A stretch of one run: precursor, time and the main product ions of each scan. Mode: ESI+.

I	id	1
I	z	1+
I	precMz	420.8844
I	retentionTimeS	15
# m/z;I(rel) [%]
80.9483;80.8
82.9454;11.8
120.0033;3.9
132.9872;6.7
135.0027;7.9
138.9063;3.8
191.0400;100.0
191.0765;23.9
306.7651;8.8
306.9766;4.0
$$$$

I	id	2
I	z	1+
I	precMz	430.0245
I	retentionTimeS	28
# m/z;I(rel) [%]
103.0616;7.6
104.9927;18.3
116.9927;13.2
196.0344;70.0
221.0030;15.3
226.8714;7.4
286.7266;8.0
372.0667;100.0
373.0699;14.2
405.1675;9.0
$$$$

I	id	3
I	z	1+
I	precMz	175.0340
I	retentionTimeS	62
# m/z;I(rel) [%]
55.9351;23.8
88.9687;23.5
106.9922;48.8
125.0026;58.7
128.9508;100.0
135.9453;40.9
146.9612;52.3
151.9373;17.7
158.0028;28.9
175.0341;22.2
$$$$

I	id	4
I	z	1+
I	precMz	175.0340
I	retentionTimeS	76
# m/z;I(rel) [%]
55.9352;23.3
88.9689;23.9
106.9922;52.2
125.0026;66.6
128.9507;100.0
135.9453;32.3
146.9612;45.0
158.0026;27.1
158.9613;16.7
175.0340;44.8
$$$$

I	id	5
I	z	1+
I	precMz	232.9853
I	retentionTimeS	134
# m/z;I(rel) [%]
65.9779;4.2
74.9150;4.6
113.9641;5.3
125.9359;12.6
153.0285;100.0
154.0321;10.1
164.9202;9.8
199.0963;6.9
218.1035;4.9
232.9851;71.4
$$$$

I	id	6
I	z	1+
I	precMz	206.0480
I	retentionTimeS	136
# m/z;I(rel) [%]
84.9602;100.0
90.9481;6.9
102.9706;12.6
116.0527;11.2
125.9863;27.0
143.9967;40.4
150.0767;6.9
184.9694;17.1
196.8383;7.4
201.9329;8.5
$$$$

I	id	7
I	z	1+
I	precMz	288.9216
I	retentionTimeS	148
# m/z;I(rel) [%]
72.9702;5.7
83.9530;5.5
90.9771;100.0
130.9976;6.5
131.1228;5.6
148.0530;5.9
164.9204;11.7
180.2329;6.0
220.9348;19.8
$$$$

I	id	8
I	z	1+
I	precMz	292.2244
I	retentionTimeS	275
# m/z;I(rel) [%]
69.9063;5.3
80.9484;18.4
90.9771;16.4
109.8939;5.6
138.9196;5.7
157.0495;8.8
172.1551;5.4
208.1688;7.0
238.7476;7.1
292.2242;100.0
$$$$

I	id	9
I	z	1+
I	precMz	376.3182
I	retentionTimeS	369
# m/z;I(rel) [%]
72.0429;2.1
85.0654;5.5
90.9771;15.0
108.9767;2.3
117.0841;2.3
121.0462;2.7
134.0575;2.2
161.1204;2.5
211.1664;2.7
376.3181;100.0
$$$$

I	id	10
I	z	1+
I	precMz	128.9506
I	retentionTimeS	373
# m/z;I(rel) [%]
77.9993;8.9
84.0813;4.7
86.0069;9.3
87.0045;100.0
96.0097;13.6
111.9685;5.5
113.9639;72.5
$$$$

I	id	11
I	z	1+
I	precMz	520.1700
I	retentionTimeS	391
# m/z;I(rel) [%]
90.9771;100.0
126.9108;4.1
141.9919;4.0
142.0409;4.1
156.8855;4.7
218.0231;3.9
292.1508;4.3
301.2113;12.2
412.4565;4.7
447.1413;17.1
$$$$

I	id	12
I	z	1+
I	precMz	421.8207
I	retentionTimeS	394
# m/z;I(rel) [%]
80.9484;17.7
82.9453;6.0
90.9771;100.0
158.9639;6.2
236.9061;5.4
258.8938;6.9
325.8725;4.5
334.0736;4.3
354.2083;25.2
382.2026;21.5
$$$$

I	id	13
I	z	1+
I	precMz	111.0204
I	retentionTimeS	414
# m/z;I(rel) [%]
69.0454;5.6
70.0658;9.1
72.9377;6.7
83.0609;4.2
87.0045;100.0
88.0047;77.6
89.0024;33.8
96.0097;14.1
97.0099;46.8
98.0076;27.2
$$$$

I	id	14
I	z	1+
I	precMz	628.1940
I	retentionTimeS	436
# m/z;I(rel) [%]
73.0473;46.2
91.0578;100.0
223.0633;78.5
225.0423;38.0
268.9778;15.6
285.0094;47.6
299.0617;42.4
355.0695;94.2
356.0706;29.3
371.1005;31.7
$$$$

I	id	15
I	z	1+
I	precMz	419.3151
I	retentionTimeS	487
# m/z;I(rel) [%]
57.0706;27.4
71.0862;56.4
72.0895;4.6
85.1017;29.0
149.0233;100.0
150.0266;7.5
204.9030;3.3
220.9157;3.2
321.1593;3.9
341.8581;3.9
$$$$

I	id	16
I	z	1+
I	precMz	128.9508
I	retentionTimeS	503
# m/z;I(rel) [%]
77.9992;14.8
86.0068;6.2
87.0044;100.0
96.0096;4.7
111.9684;6.1
113.9637;86.0
$$$$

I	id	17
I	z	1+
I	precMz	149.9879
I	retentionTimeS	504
# m/z;I(rel) [%]
67.9355;30.0
87.0045;67.9
100.0247;51.6
105.0035;19.4
110.0089;17.3
113.9638;59.8
126.9720;39.5
128.0193;100.0
131.9742;19.6
140.9511;17.2
$$$$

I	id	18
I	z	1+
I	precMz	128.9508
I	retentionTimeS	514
# m/z;I(rel) [%]
77.9993;10.3
86.0068;7.4
87.0045;100.0
96.0097;8.8
111.9685;5.2
113.9638;77.1
$$$$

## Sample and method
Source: Homo sapiens
MS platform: Q Exactive
Study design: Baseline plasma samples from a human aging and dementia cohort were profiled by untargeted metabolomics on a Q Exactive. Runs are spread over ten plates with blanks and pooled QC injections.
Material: blood plasma
Title: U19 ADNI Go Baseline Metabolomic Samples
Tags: plasma
